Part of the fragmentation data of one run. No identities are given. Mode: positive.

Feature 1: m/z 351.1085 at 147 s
{"peaks": [[123.0803, 70], [133.9308, 22], [137.0961, 32], [147.0333, 20], [171.1199, 100], [184.8470, 22], [199.8341, 27], [333.2035, 28], [333.2422, 35]]}

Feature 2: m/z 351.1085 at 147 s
{"peaks": [[99.1315, 3], [123.1576, 11], [137.1154, 7], [151.0565, 5], [171.1777, 11], [179.1452, 7], [193.1490, 7], [195.0601, 4], [207.2628, 5], [209.1789, 4], [221.2024, 6], [249.2955, 6], [251.2892, 5], [253.2275, 5], [263.2346, 13], [287.3290, 8], [288.2269, 6], [291.1930, 24], [293.1712, 13], [295.0398, 4], [305.2489, 12], [307.2959, 5], [309.2636, 10], [315.2328, 21], [319.1756, 13], [332.7209, 26], [333.3465, 100], [334.2845, 5]]}

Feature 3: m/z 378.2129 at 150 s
{"peaks": [[95.0939, 10], [97.1181, 30], [99.0003, 50], [101.0532, 19], [111.1467, 30], [113.0412, 34], [115.1167, 41], [123.0919, 32], [137.1008, 10], [141.1077, 21], [142.0493, 11], [157.0736, 54], [191.1601, 10], [195.0437, 11], [248.1904, 23], [261.0375, 39], [318.1864, 15], [319.2085, 18], [327.0151, 14], [332.1072, 15], [343.2348, 26], [345.0594, 27], [346.1942, 43], [349.2960, 13], [359.3808, 18], [360.2649, 73], [361.1387, 100], [369.3917, 53]]}

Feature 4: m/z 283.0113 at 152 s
{"peaks": [[89.0582, 45], [105.0690, 6], [123.1246, 8], [133.0990, 100], [135.0426, 4], [151.1091, 3], [155.0964, 3], [165.0806, 2], [169.1662, 2], [177.1015, 78], [185.1648, 3], [194.1616, 2], [195.1522, 21], [209.1759, 10], [211.0999, 3], [221.2181, 10], [222.1829, 3], [223.0269, 5], [225.2220, 7], [239.2154, 13], [241.1595, 4], [247.2076, 5], [251.1053, 4], [253.0674, 2], [265.2513, 47], [266.1978, 3]]}

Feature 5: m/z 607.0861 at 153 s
{"peaks": [[251.2350, 2], [315.0085, 100], [321.2555, 3], [335.2250, 3], [363.2261, 5], [377.1747, 3], [393.3730, 4], [407.2968, 2], [419.3536, 2], [421.0886, 4], [435.3174, 2], [443.1056, 4], [477.3014, 8], [493.2610, 5], [507.2929, 5], [519.3293, 4], [525.0518, 13], [533.2513, 2], [546.4076, 3], [547.2476, 12], [548.4041, 3], [549.3622, 5], [561.3596, 2], [575.3365, 2], [588.6127, 4], [589.4149, 14], [590.3471, 3], [598.0971, 4]]}

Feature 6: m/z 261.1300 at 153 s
{"peaks": [[117.0101, 1], [165.0313, 2], [183.0420, 12], [229.0032, 12], [243.0188, 1], [261.1314, 100]]}

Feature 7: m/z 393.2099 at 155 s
{"peaks": [[181.1968, 2], [192.9986, 3], [207.0477, 3], [209.1478, 3], [219.0689, 3], [221.1900, 2], [223.1946, 7], [233.1780, 2], [235.1625, 4], [261.1329, 2], [279.1518, 11], [291.1658, 4], [293.0662, 6], [305.2584, 10], [311.1234, 7], [319.2677, 5], [331.2797, 4], [333.2264, 24], [335.2060, 12], [337.0789, 5], [347.2238, 5], [349.2365, 4], [361.1818, 5], [375.2500, 15], [376.2631, 4], [384.4088, 58], [385.1959, 3], [393.2060, 100]]}

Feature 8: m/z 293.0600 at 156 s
{"peaks": [[97.0049, 54], [101.0596, 14], [117.0101, 5], [119.0705, 23], [123.0421, 3], [128.9537, 34], [137.0809, 2], [147.0208, 6], [149.0366, 12], [165.0312, 6], [167.0472, 20], [179.0684, 6], [183.0422, 2], [191.1047, 2], [197.0579, 88], [205.1566, 8], [215.0683, 100], [229.0024, 4], [233.1158, 11], [235.0949, 2], [243.0188, 31], [260.1184, 5], [275.1628, 7]]}

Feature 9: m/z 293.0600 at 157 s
{"peaks": [[123.1063, 3], [128.9454, 4], [179.0739, 2], [197.0182, 48], [205.1932, 7], [215.0348, 100], [233.1918, 7], [235.1312, 3], [243.0017, 13], [247.2875, 3], [257.1900, 2], [260.3252, 4], [260.9882, 89], [275.0170, 72]]}

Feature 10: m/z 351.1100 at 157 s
{"peaks": [[104.9924, 64], [123.0418, 86], [137.0574, 19], [165.0531, 9], [177.0886, 16], [179.0682, 17], [181.0839, 13], [186.9124, 80], [186.9960, 94], [187.0345, 28], [193.0839, 28], [209.0789, 10], [223.0957, 10], [237.1105, 100], [249.1099, 13], [249.1469, 30], [251.1261, 17], [263.1262, 36], [263.1636, 18], [263.1978, 12], [268.9164, 53], [269.0746, 17], [291.1215, 70], [291.1573, 33], [293.0991, 12], [293.1370, 25], [319.1147, 32], [333.1743, 16]]}

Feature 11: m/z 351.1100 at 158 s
{"peaks": [[123.0541, 17], [165.1548, 11], [177.1943, 13], [179.1868, 12], [181.1681, 9], [193.1555, 23], [195.2303, 9], [207.1451, 15], [209.1328, 9], [221.1621, 16], [223.0386, 15], [232.0711, 9], [235.1112, 17], [237.1385, 54], [247.1877, 9], [249.1692, 26], [251.0763, 27], [263.1493, 43], [268.9839, 100], [277.2848, 12], [279.1731, 16], [289.2880, 14], [291.1173, 83], [293.1185, 32], [305.2911, 18], [307.2063, 10], [319.0850, 62], [333.1961, 72]]}

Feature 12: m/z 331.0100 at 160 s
{"peaks": [[98.9843, 1], [103.0124, 1], [104.9923, 7], [106.1328, 1], [119.0838, 1], [132.9876, 1], [147.0029, 2], [173.0195, 2], [186.0574, 1], [188.8882, 1], [203.1070, 1], [235.1104, 1], [248.9669, 2], [249.0023, 1], [249.0349, 1], [249.0583, 1], [249.1087, 3], [253.1207, 1], [262.9824, 3], [271.0928, 3], [273.1076, 2], [287.1309, 1], [298.9856, 2], [331.0115, 100]]}

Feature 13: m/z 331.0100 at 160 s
{"peaks": [[123.0632, 7], [162.9749, 9], [183.0990, 11], [197.1315, 8], [203.1612, 14], [211.2060, 7], [217.1042, 7], [227.1909, 11], [229.1022, 7], [243.0496, 8], [248.0141, 12], [249.1611, 56], [253.0836, 33], [255.0734, 10], [263.0764, 30], [264.1878, 9], [267.0801, 7], [270.1683, 14], [271.0952, 28], [273.2334, 26], [285.1921, 18], [287.2580, 16], [289.1905, 10], [295.1143, 16], [299.0566, 78], [303.2100, 8], [313.2240, 100], [314.1172, 16]]}

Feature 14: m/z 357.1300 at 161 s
{"peaks": [[123.0363, 5], [137.0208, 5], [181.1545, 8], [197.0799, 18], [199.0443, 11], [209.0794, 17], [211.0554, 11], [225.0314, 43], [227.0538, 7], [237.1862, 5], [239.1062, 5], [253.1221, 11], [264.1447, 16], [267.0058, 5], [269.0856, 29], [275.0896, 22], [281.9899, 100], [283.1359, 14], [297.1949, 10], [299.0489, 11], [301.0113, 16], [311.1190, 6], [321.3978, 10], [322.0486, 70], [325.2251, 8], [339.3549, 33], [340.0964, 80], [348.7022, 10]]}

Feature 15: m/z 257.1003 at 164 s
{"peaks": [[111.0464, 6], [125.0871, 5], [127.1175, 5], [129.1076, 4], [137.0533, 5], [139.1496, 5], [155.0346, 4], [159.1208, 40], [167.1231, 11], [169.1522, 20], [171.0554, 6], [175.0021, 33], [179.1558, 5], [181.0255, 4], [183.1434, 9], [193.1186, 8], [196.1323, 5], [197.1122, 14], [199.1089, 16], [211.1862, 25], [213.0652, 11], [215.1165, 5], [221.2292, 7], [224.0847, 5], [225.1348, 25], [229.1853, 10], [239.1264, 100], [240.1490, 13]]}

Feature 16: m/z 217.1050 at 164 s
{"peaks": [[111.1484, 7], [123.0892, 7], [124.0405, 2], [125.0398, 2], [129.1457, 7], [133.1386, 10], [134.8414, 3], [143.1850, 3], [147.0639, 14], [155.0837, 32], [157.0934, 25], [158.1168, 15], [159.1624, 26], [171.1487, 44], [173.0671, 100], [174.1416, 2], [176.1509, 6], [183.0718, 2], [185.1255, 5], [185.9149, 3], [189.1641, 34], [194.0007, 9], [199.1234, 92], [200.1203, 12]]}

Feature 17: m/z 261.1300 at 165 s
{"peaks": [[103.0604, 2], [105.0881, 3], [117.0702, 3], [135.0618, 2], [147.0973, 6], [155.1194, 2], [161.0604, 3], [165.0616, 4], [173.1272, 4], [179.0610, 6], [183.0471, 93], [187.1828, 2], [201.0975, 8], [215.1180, 7], [217.0502, 5], [219.0659, 9], [225.1274, 4], [225.8911, 2], [228.9732, 100], [233.1227, 5], [242.2423, 6], [243.1970, 31], [244.1554, 7]]}

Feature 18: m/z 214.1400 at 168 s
{"peaks": [[102.0809, 4], [107.0772, 2], [116.0905, 4], [122.9063, 5], [124.1558, 3], [140.0735, 3], [149.1751, 6], [155.1824, 8], [160.1992, 2], [170.1671, 15], [171.2004, 69], [172.1361, 14], [173.0569, 11], [178.2224, 6], [182.2112, 26], [186.2122, 15], [196.1181, 100], [197.1823, 43], [205.8341, 10]]}

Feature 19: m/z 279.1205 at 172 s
{"peaks": [[137.1831, 4], [149.1147, 5], [161.1306, 2], [167.1360, 4], [169.1652, 3], [173.2159, 3], [175.1985, 2], [177.2176, 6], [181.1729, 3], [183.1446, 3], [191.0650, 16], [193.1430, 3], [201.1351, 8], [203.1416, 2], [205.2198, 9], [207.1824, 3], [215.1850, 7], [217.1849, 3], [219.0970, 14], [221.2237, 14], [233.1474, 17], [235.2806, 6], [237.1841, 5], [243.1996, 14], [247.0399, 5], [251.2147, 8], [261.1554, 100], [262.2137, 4]]}

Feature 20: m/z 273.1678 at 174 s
{"peaks": [[99.0736, 5], [123.1670, 5], [137.1671, 5], [159.0610, 4], [167.1020, 7], [169.1424, 4], [171.1781, 7], [173.1927, 3], [175.1368, 5], [177.1763, 6], [181.1230, 4], [183.1467, 8], [187.2408, 5], [189.2186, 5], [195.2202, 4], [199.2066, 4], [201.0748, 5], [213.1068, 11], [215.0912, 12], [217.1111, 4], [227.1537, 24], [229.1556, 11], [231.2052, 26], [237.2126, 6], [241.0902, 13], [245.2099, 16], [255.1395, 100], [256.1113, 60]]}

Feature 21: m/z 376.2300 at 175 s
{"peaks": [[97.0803, 10], [99.1192, 36], [101.0408, 5], [108.9966, 5], [111.0855, 5], [113.0546, 10], [115.0718, 8], [123.0267, 7], [125.0407, 5], [137.1632, 3], [141.1364, 5], [153.1630, 3], [157.0140, 53], [167.1279, 3], [169.0963, 8], [171.0884, 3], [241.2075, 3], [246.1955, 7], [299.2592, 7], [301.0016, 5], [313.1651, 6], [316.2183, 4], [317.2236, 3], [331.2583, 5], [341.0862, 49], [357.3123, 5], [358.3213, 22], [359.1411, 100]]}

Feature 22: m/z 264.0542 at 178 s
{"peaks": [[107.0970, 2], [124.0470, 8], [130.0884, 11], [133.1347, 2], [149.1088, 10], [167.0544, 12], [174.1382, 22], [175.1783, 3], [184.1041, 100], [203.9603, 13], [205.9527, 9], [245.1629, 9], [246.0946, 9], [247.1883, 3]]}

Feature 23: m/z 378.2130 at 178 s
{"peaks": [[95.1319, 9], [97.1342, 40], [99.0823, 49], [101.1342, 31], [109.1028, 7], [111.0579, 18], [113.1175, 28], [115.0885, 32], [125.1347, 6], [137.1567, 8], [139.1077, 7], [141.1440, 25], [153.0790, 7], [155.1451, 9], [157.0674, 55], [159.0498, 13], [171.1512, 7], [195.1529, 7], [248.2263, 23], [256.8924, 10], [271.2043, 10], [290.1666, 6], [315.3105, 14], [318.3160, 20], [332.2989, 7], [343.2793, 21], [360.2440, 82], [361.2323, 100]]}

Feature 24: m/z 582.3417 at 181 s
{"peaks": [[184.0410, 43], [297.1323, 3], [412.2137, 28], [450.2733, 3], [482.2408, 28], [522.1475, 3], [532.2859, 10], [547.3013, 3], [550.2425, 9], [564.3127, 100], [565.2458, 6]]}

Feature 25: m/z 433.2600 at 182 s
{"peaks": [[123.0638, 7], [125.0424, 5], [171.9830, 5], [197.1765, 4], [211.0919, 6], [212.9850, 4], [237.1140, 4], [249.1110, 4], [291.2670, 5], [313.3067, 6], [317.3777, 5], [321.0714, 9], [333.2640, 5], [345.1412, 10], [356.3146, 5], [357.1377, 4], [370.2897, 4], [373.2223, 15], [375.0428, 11], [377.2224, 10], [382.3124, 7], [387.2873, 9], [389.2994, 5], [397.2599, 8], [398.2933, 12], [401.2498, 9], [415.2620, 81], [416.2224, 100]]}

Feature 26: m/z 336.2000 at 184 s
{"peaks": [[97.0883, 21], [99.1199, 15], [101.1237, 23], [113.1370, 17], [115.0564, 23], [123.1550, 20], [131.1459, 16], [157.1418, 10], [189.1359, 11], [196.1845, 8], [206.1845, 9], [207.9629, 7], [218.2164, 7], [266.2605, 9], [269.1867, 7], [270.9799, 8], [272.3129, 11], [273.1746, 10], [276.1149, 15], [277.1853, 35], [278.1588, 12], [290.3141, 24], [300.1277, 24], [301.0424, 19], [308.2191, 7], [317.2955, 10], [318.2236, 100], [319.1805, 79]]}

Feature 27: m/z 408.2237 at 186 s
{"peaks": [[97.0699, 46], [99.1089, 28], [100.9849, 18], [109.0981, 17], [111.1131, 17], [113.1107, 31], [115.0888, 25], [123.0948, 26], [125.1223, 12], [131.1129, 14], [157.0563, 32], [169.1028, 15], [171.1058, 17], [278.1691, 17], [319.2446, 11], [341.2865, 11], [347.1506, 15], [348.2176, 21], [349.3781, 18], [357.0743, 11], [362.1632, 10], [363.1947, 12], [372.2347, 16], [373.1546, 27], [389.2672, 47], [390.2637, 100], [391.1870, 89], [408.2212, 19]]}

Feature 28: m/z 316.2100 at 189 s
{"peaks": [[102.0940, 2], [176.0866, 14], [216.0697, 100], [239.1765, 4], [256.2106, 3], [257.1034, 2], [260.1872, 6], [281.1233, 4], [298.2401, 6], [299.0976, 28]]}

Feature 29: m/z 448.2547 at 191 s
{"peaks": [[97.1267, 12], [99.0370, 11], [101.0405, 8], [109.0834, 15], [111.1308, 8], [113.0632, 11], [115.0512, 13], [123.0785, 13], [125.1529, 7], [141.0930, 11], [155.1443, 6], [167.1212, 6], [169.0601, 27], [179.1143, 7], [186.9362, 7], [204.1724, 8], [229.1854, 7], [318.3039, 31], [371.3070, 12], [381.2723, 6], [385.1938, 11], [388.3397, 8], [395.3098, 7], [403.2685, 7], [413.2002, 36], [429.3682, 5], [430.2890, 29], [431.3092, 100]]}

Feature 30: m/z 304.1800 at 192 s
{"peaks": [[85.0799, 3], [95.0866, 3], [99.0141, 7], [109.1409, 4], [113.1308, 5], [127.1179, 3], [137.1198, 2], [159.1587, 2], [167.1698, 3], [169.1253, 5], [185.1497, 3], [215.1132, 6], [227.1805, 6], [229.2155, 4], [241.1580, 3], [244.1525, 2], [259.1900, 2], [269.2275, 13], [286.2808, 22], [287.1613, 100]]}

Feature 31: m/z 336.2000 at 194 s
{"peaks": [[95.1329, 18], [97.0713, 31], [99.1368, 15], [101.1084, 12], [109.1462, 7], [115.0706, 11], [123.1494, 10], [124.1583, 5], [131.0469, 9], [141.1173, 6], [157.0881, 9], [179.1789, 8], [251.2453, 6], [261.2508, 5], [269.2222, 6], [274.2675, 6], [276.2784, 16], [277.2555, 18], [278.2490, 10], [285.2998, 8], [290.3143, 6], [291.2548, 6], [292.1866, 5], [300.2707, 10], [301.2221, 25], [308.2678, 7], [318.1910, 100], [319.1852, 75]]}

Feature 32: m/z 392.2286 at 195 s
{"peaks": [[97.0669, 23], [109.1103, 9], [111.1388, 16], [113.0625, 45], [115.1567, 12], [123.0715, 13], [125.1028, 14], [131.0708, 7], [141.1057, 7], [149.0272, 16], [157.0943, 32], [167.0385, 12], [169.1258, 7], [171.0706, 11], [187.1957, 7], [262.2129, 10], [280.2266, 8], [304.3000, 6], [315.2812, 8], [329.2277, 16], [332.2634, 14], [341.3078, 9], [347.2925, 7], [356.4203, 7], [357.1877, 46], [360.2606, 6], [374.2563, 51], [375.2154, 100]]}

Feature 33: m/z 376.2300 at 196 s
{"peaks": [[95.0978, 3], [97.0576, 12], [99.0445, 31], [101.0706, 3], [109.0898, 5], [111.1308, 8], [113.0283, 10], [115.1398, 5], [123.1448, 10], [125.1251, 4], [127.0364, 4], [139.1774, 3], [141.1240, 6], [157.0552, 44], [169.0747, 9], [171.1745, 4], [183.1579, 3], [215.0464, 4], [246.1910, 3], [299.1669, 8], [301.1597, 4], [313.2713, 5], [316.2122, 5], [331.2466, 5], [341.1237, 45], [357.2614, 4], [358.3120, 17], [359.1841, 100]]}

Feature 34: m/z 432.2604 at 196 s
{"peaks": [[109.0156, 4], [216.1685, 13], [217.2289, 10], [218.2038, 4], [275.1847, 7], [289.2385, 5], [303.2722, 7], [313.1563, 5], [319.2170, 4], [321.2348, 5], [323.0555, 7], [333.2292, 6], [345.4101, 7], [359.2494, 5], [370.2840, 5], [373.2197, 21], [375.3539, 8], [377.2157, 9], [382.3154, 6], [387.3492, 6], [389.3830, 9], [391.2437, 5], [397.2646, 13], [398.2214, 15], [401.3434, 7], [405.3312, 6], [415.3289, 78], [416.3005, 100]]}

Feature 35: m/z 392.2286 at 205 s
{"peaks": [[97.0733, 18], [101.0254, 12], [109.1348, 7], [111.0865, 8], [115.0737, 9], [123.1535, 11], [125.1379, 5], [127.1244, 6], [141.1091, 7], [149.0671, 16], [149.9975, 5], [157.0185, 27], [167.1119, 8], [169.1480, 9], [171.1331, 12], [227.1705, 6], [261.2515, 5], [262.2091, 8], [279.2548, 7], [280.1880, 11], [318.2939, 5], [329.2567, 10], [332.2704, 11], [341.1926, 10], [356.2003, 10], [357.2335, 29], [374.1500, 69], [375.1379, 100]]}

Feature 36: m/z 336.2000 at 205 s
{"peaks": [[95.0849, 5], [97.0646, 9], [106.8581, 4], [109.0632, 5], [115.0756, 11], [123.0809, 9], [138.0907, 7], [139.0756, 5], [284.9492, 5], [318.2104, 11], [336.1950, 100]]}

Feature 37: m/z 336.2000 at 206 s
{"peaks": [[95.1028, 7], [97.0637, 8], [99.0867, 12], [111.0499, 10], [113.0657, 9], [115.0407, 11], [123.0477, 16], [131.0647, 7], [159.0860, 7], [169.1651, 5], [190.0480, 6], [191.1239, 7], [215.1676, 12], [222.1482, 7], [236.1165, 5], [276.1623, 6], [278.1514, 7], [285.2556, 6], [290.2384, 8], [291.0544, 5], [292.2070, 6], [294.1628, 6], [295.0505, 6], [300.3063, 6], [301.2411, 14], [308.2079, 10], [318.1977, 100], [319.0943, 64]]}

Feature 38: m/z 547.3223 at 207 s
{"peaks": [[227.1341, 19], [228.1303, 10], [285.1462, 6], [286.2379, 6], [303.1162, 6], [343.2872, 8], [357.1826, 9], [359.1892, 7], [403.3019, 6], [417.1637, 61], [418.2434, 9], [431.2673, 7], [433.2189, 8], [448.9776, 10], [459.3298, 9], [470.3957, 10], [473.4372, 6], [485.3984, 7], [487.2234, 21], [489.2295, 18], [501.3737, 6], [503.4387, 15], [511.5111, 13], [512.4060, 22], [515.3178, 12], [528.6428, 57], [529.3960, 100], [530.3638, 78]]}

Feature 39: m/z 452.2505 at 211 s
{"peaks": [[97.0715, 21], [99.0343, 41], [101.1021, 11], [113.0471, 56], [115.0792, 12], [123.0590, 35], [139.1414, 14], [156.9748, 25], [251.2225, 11], [321.2742, 15], [322.2961, 17], [363.1104, 14], [364.2751, 9], [387.2384, 20], [388.2233, 33], [389.2328, 10], [391.2512, 21], [392.2481, 25], [394.3821, 13], [395.1293, 42], [396.2210, 52], [416.3497, 13], [417.2531, 11], [418.2828, 17], [433.2749, 56], [434.2404, 100], [435.3195, 43], [443.2673, 14]]}

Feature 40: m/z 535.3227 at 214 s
{"peaks": [[184.1222, 9], [291.1939, 14], [321.2151, 10], [335.2247, 16], [347.1906, 13], [349.2754, 14], [361.1490, 14], [363.2229, 12], [403.3059, 11], [405.2533, 40], [421.2239, 19], [437.1276, 19], [447.3214, 22], [461.2966, 14], [473.3571, 11], [475.1473, 58], [476.2487, 23], [477.3313, 35], [489.2657, 12], [491.3431, 21], [499.3300, 15], [500.3916, 22], [503.3246, 21], [516.6937, 41], [517.4310, 100], [518.3431, 46], [526.5844, 10], [535.3156, 52]]}

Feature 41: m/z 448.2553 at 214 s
{"peaks": [[97.0369, 11], [99.0627, 9], [109.1298, 10], [111.1171, 9], [113.1066, 11], [115.1255, 11], [123.0593, 11], [125.0254, 9], [137.0529, 7], [139.1395, 6], [141.0287, 8], [153.0566, 6], [157.1107, 14], [169.0664, 24], [187.1582, 7], [204.2104, 7], [301.1419, 5], [318.1917, 30], [371.2806, 12], [381.3049, 8], [385.2751, 6], [388.3285, 7], [397.3185, 9], [403.2960, 7], [413.0685, 34], [429.3835, 7], [430.3540, 27], [431.2239, 100]]}

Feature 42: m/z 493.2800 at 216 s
{"peaks": [[95.0860, 4], [97.0648, 5], [99.0442, 8], [101.0594, 5], [113.0603, 3], [121.1011, 5], [123.0806, 5], [131.0695, 4], [137.0578, 4], [156.1365, 4], [165.0945, 3], [180.1237, 3], [207.0582, 3], [223.0932, 4], [236.2386, 6], [249.1100, 4], [251.0909, 5], [253.8131, 3], [264.1181, 3], [376.6737, 4], [379.1729, 5], [405.2223, 7], [433.2197, 6], [433.2878, 4], [474.4699, 11], [475.4716, 6], [493.2812, 100]]}

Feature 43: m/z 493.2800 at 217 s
{"peaks": [[249.2340, 9], [251.0837, 7], [265.1451, 11], [276.8699, 6], [293.1406, 7], [307.1731, 10], [321.1451, 10], [323.2482, 5], [335.3074, 9], [363.2323, 23], [379.2227, 10], [391.2202, 6], [393.1504, 16], [405.2579, 13], [419.3106, 6], [431.4239, 9], [433.2214, 25], [435.2915, 18], [447.3336, 5], [449.2433, 8], [457.2137, 14], [458.1947, 10], [461.3431, 9], [474.5043, 62], [475.3483, 100], [476.1537, 18], [484.1930, 5], [484.9007, 6]]}

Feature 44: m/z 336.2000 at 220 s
{"peaks": [[99.1303, 5], [101.0984, 5], [109.1045, 6], [113.1017, 5], [115.1554, 10], [123.0917, 14], [124.1650, 5], [127.0163, 7], [157.1579, 5], [159.1569, 5], [175.0785, 4], [198.2437, 5], [204.1687, 4], [206.2404, 8], [215.2610, 46], [222.1648, 6], [247.2136, 4], [248.1944, 9], [273.1809, 7], [276.1295, 16], [278.1955, 11], [290.1307, 11], [300.0960, 10], [301.1492, 16], [304.2194, 8], [317.0584, 4], [318.1919, 100], [319.2382, 59]]}

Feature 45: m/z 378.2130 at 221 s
{"peaks": [[85.0255, 12], [97.0941, 54], [99.1068, 65], [101.1118, 29], [109.1354, 13], [111.1203, 39], [113.1131, 38], [115.0322, 57], [123.0427, 36], [137.1000, 17], [139.1029, 9], [141.0584, 22], [142.1429, 8], [151.1281, 8], [155.2041, 16], [157.1583, 38], [159.1569, 17], [171.1515, 8], [203.2120, 7], [248.1931, 42], [277.2630, 7], [301.1590, 11], [311.1692, 12], [318.0568, 23], [343.2530, 23], [360.0699, 68], [361.1306, 100], [363.1700, 8]]}

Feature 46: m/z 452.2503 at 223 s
{"peaks": [[97.1346, 16], [99.0555, 35], [111.1049, 15], [113.0292, 30], [115.0458, 14], [123.0609, 16], [137.0952, 10], [157.0112, 15], [223.0966, 9], [265.1366, 8], [321.2246, 8], [322.1633, 8], [352.2083, 11], [388.2100, 39], [390.1938, 9], [391.2031, 13], [392.2778, 18], [393.2385, 10], [394.2601, 14], [395.2478, 20], [396.2071, 73], [406.3110, 9], [417.2792, 20], [418.4523, 11], [433.3076, 35], [434.2678, 100], [435.2319, 55], [443.6613, 15]]}

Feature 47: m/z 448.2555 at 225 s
{"peaks": [[99.0094, 13], [101.0871, 7], [109.1146, 14], [111.0349, 11], [113.0526, 14], [115.0413, 13], [123.1407, 17], [125.0132, 8], [127.0294, 6], [141.0673, 9], [154.9979, 6], [157.0490, 21], [169.1202, 20], [171.1156, 7], [204.1118, 7], [243.2114, 8], [301.2058, 7], [318.2561, 22], [371.2683, 11], [381.2630, 6], [388.3091, 10], [392.0899, 34], [397.3463, 10], [403.2551, 7], [413.2508, 34], [429.3028, 11], [430.3545, 32], [431.1952, 100]]}

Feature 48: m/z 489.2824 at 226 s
{"peaks": [[169.0813, 7], [227.0991, 8], [245.1971, 5], [255.1194, 5], [285.2300, 6], [299.2049, 10], [317.1533, 6], [327.1482, 7], [345.1935, 6], [357.2570, 10], [359.2816, 17], [391.1440, 12], [397.2354, 8], [398.3259, 8], [401.3024, 15], [412.2882, 7], [413.2460, 6], [426.2803, 8], [429.2424, 23], [431.2974, 16], [443.2914, 8], [445.1894, 8], [453.3928, 15], [454.3265, 35], [457.2787, 9], [471.3020, 94], [472.2944, 100], [480.7928, 59]]}

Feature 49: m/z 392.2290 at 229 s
{"peaks": [[99.0798, 35], [111.1154, 20], [113.1519, 33], [115.1169, 8], [123.0872, 12], [125.1294, 10], [127.0954, 11], [141.1234, 8], [149.1548, 22], [149.9992, 8], [153.1230, 9], [157.0771, 35], [167.0811, 10], [169.1463, 13], [171.1040, 14], [262.2319, 17], [280.2484, 11], [304.1782, 7], [307.7201, 7], [315.1648, 16], [329.2179, 18], [332.3096, 13], [341.2986, 12], [347.4148, 10], [357.2157, 40], [373.3397, 13], [374.3066, 71], [375.2202, 100]]}

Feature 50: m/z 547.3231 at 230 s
{"peaks": [[123.1495, 4], [137.1142, 4], [285.2725, 7], [303.0439, 5], [326.9900, 4], [359.3995, 4], [371.1431, 4], [399.3034, 4], [405.3262, 4], [415.4171, 5], [417.1648, 51], [418.1809, 19], [427.1919, 6], [449.2076, 9], [459.2993, 10], [469.3495, 4], [473.3587, 4], [487.2225, 15], [489.3366, 11], [503.3730, 7], [511.3870, 7], [512.2566, 20], [515.3076, 8], [528.7816, 53], [529.4618, 100], [530.3468, 77], [538.2085, 6], [538.9393, 6]]}

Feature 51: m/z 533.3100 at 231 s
{"peaks": [[255.1846, 8], [319.1354, 7], [329.1321, 7], [331.1578, 7], [343.2072, 7], [347.1768, 9], [359.2704, 7], [401.2402, 8], [403.1972, 33], [429.3741, 10], [433.3048, 8], [435.1495, 14], [445.2988, 18], [456.2547, 7], [457.3082, 10], [459.2971, 9], [471.3230, 13], [473.2534, 31], [475.2405, 29], [487.4341, 8], [489.2495, 9], [497.4572, 25], [498.3977, 40], [501.3160, 15], [515.3153, 100], [516.2809, 55], [521.8832, 10], [524.8046, 70]]}

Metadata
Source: Homo sapiens
Instrument: LTQ Velos ETD
Run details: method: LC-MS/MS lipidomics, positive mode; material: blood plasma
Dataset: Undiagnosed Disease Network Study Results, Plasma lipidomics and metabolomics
